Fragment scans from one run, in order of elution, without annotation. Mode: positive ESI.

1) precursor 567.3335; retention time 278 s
567.333 999
546.267 46

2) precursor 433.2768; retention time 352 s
433.275 999
228.135 54
227.127 192
171.101 72
139.049 56
125.096 93

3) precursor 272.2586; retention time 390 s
272.258 999
104.071 307

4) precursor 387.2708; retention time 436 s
387.270 999
268.266 50
255.253 202
254.247 383
154.930 59
136.920 72

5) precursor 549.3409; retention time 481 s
549.339 90
547.381 54
473.344 999
453.352 33
452.365 84
451.360 160
284.177 26
283.175 80
257.249 33
177.113 140
169.195 35
133.086 114
117.090 30

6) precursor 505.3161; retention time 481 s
505.315 253
503.358 74
429.319 999
407.336 125
333.180 43
240.150 43
239.146 43
144.076 51
133.088 50

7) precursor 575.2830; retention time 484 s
575.282 999
455.331 136
133.088 42

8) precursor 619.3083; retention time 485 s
619.308 999
539.361 32
500.363 35
499.358 101

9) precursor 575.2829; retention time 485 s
575.283 999
495.321 33
456.333 45
455.333 115
417.766 36

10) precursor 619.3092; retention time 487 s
619.309 999
539.346 16
500.364 18
499.357 85

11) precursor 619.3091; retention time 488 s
619.309 999
617.367 12
617.272 11
539.351 11
515.369 9
501.363 11
500.361 22
499.358 107
142.939 10
133.086 12

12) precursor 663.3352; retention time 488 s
663.335 999
661.381 11
563.395 10
562.396 10
544.385 18
543.385 47

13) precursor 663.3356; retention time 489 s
663.336 999
583.377 9
564.398 7
563.402 11
562.402 11
544.385 8
543.390 48
133.085 7

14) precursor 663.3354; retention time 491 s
663.334 999
563.396 28
562.405 16
561.392 17
544.394 28
543.389 88
177.108 15

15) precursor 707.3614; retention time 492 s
707.362 999
607.427 35
606.427 19
605.430 27
588.412 22
587.410 41

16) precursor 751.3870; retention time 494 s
751.386 999
651.454 67
650.455 57
631.437 83
333.192 38
177.113 40
166.087 41
133.086 52

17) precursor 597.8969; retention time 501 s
596.381 883
595.381 999
518.374 177
517.365 305
377.213 380
331.177 204
289.157 343
177.114 444
166.091 217
144.078 573
133.087 360

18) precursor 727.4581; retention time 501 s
727.457 999

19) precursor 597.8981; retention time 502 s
596.383 365
595.383 999
177.111 58
144.078 55
133.084 115

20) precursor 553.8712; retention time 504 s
552.359 599
551.354 999
333.187 121
221.137 97
199.091 97
177.113 114
144.076 105
133.085 85

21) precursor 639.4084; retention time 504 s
639.408 999
513.262 20

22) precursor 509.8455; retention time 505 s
508.332 446
507.327 999
421.230 48
415.179 45
389.223 45
377.213 79
375.199 68
333.182 92
221.134 55
204.997 48
188.103 70
177.110 85
155.071 80
144.078 49
133.085 58

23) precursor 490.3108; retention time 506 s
490.310 999
487.808 77
487.351 50
487.305 45
377.217 42
333.183 71
177.110 61
166.088 48
144.077 66

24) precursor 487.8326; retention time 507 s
481.261 632
377.213 512
333.188 999
289.162 593
287.145 564
177.111 844
144.077 878
133.085 516

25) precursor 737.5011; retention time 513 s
737.635 12
737.499 999

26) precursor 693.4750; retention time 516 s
693.474 999

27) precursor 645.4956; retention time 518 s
628.477 252
627.464 394
459.281 319
309.188 264
257.248 288
221.138 388
177.113 999
133.085 915
117.089 288

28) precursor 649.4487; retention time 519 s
649.446 999
177.114 37

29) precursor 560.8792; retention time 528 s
507.278 502
375.199 327
333.184 440
289.161 358
221.138 429
177.111 550
144.077 810
133.087 999

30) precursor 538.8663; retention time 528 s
525.275 238
419.220 350
377.211 507
375.192 277
341.325 444
340.319 712
333.187 999
331.173 242
289.165 283
188.102 242
178.111 256
177.112 755
166.090 405
144.076 755
133.086 889

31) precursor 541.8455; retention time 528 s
541.844 999
538.843 54
399.272 52
341.320 46
340.319 81
283.258 50
188.104 71
177.111 53
166.086 44
144.078 185
133.083 57

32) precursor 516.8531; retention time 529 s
377.219 349
375.215 178
333.191 580
289.161 234
271.262 161
221.139 267
188.102 184
177.111 929
166.087 390
144.077 536
134.089 162
133.086 999
102.069 178

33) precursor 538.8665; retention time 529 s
419.226 622
340.322 443
333.187 849
289.160 443
221.138 501
199.095 424
188.102 490
177.111 706
166.086 768
155.098 490
144.077 805
133.087 999

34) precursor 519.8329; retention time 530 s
519.833 999
517.369 340
481.258 35
421.185 55
377.213 82
375.216 35
361.203 33
357.203 51
333.186 70
289.163 43
181.000 39
177.112 98
166.090 35
164.984 45
162.988 125
160.970 63
144.077 41
133.085 71

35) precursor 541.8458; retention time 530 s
541.845 999
340.314 142
289.161 110
144.078 112
133.087 126

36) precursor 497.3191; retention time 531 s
497.319 999
495.320 20
494.802 17
494.312 22
481.263 23
479.241 17
427.209 39
419.223 29
413.287 18
399.270 20
378.217 28
377.215 57
334.190 17
333.189 41
289.160 49
221.140 18
188.102 26
177.109 60
166.089 17
144.076 67
133.084 46
102.065 20

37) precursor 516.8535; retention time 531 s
463.251 339
421.230 256
399.263 283
377.210 514
375.210 381
333.188 692
221.135 316
183.212 390
177.113 801
144.077 483
133.085 999

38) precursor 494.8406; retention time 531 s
481.260 335
463.253 177
429.277 228
427.207 200
413.290 198
377.219 550
375.195 223
333.189 622
331.169 171
289.162 427
251.079 222
221.137 301
188.101 318
177.111 507
166.089 464
146.091 197
144.076 495
133.085 999
117.087 163

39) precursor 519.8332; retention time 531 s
519.830 999
517.370 381
377.215 81
359.209 93
357.207 92
289.155 59
181.000 78
177.111 85
162.991 91
160.974 69
144.077 80
133.086 88

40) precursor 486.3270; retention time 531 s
427.210 426
377.205 567
333.182 786
289.164 393
177.112 999
133.085 524
102.068 419

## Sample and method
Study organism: Homo sapiens
Instrument: maXis
Run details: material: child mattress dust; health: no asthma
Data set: Mattress Dust
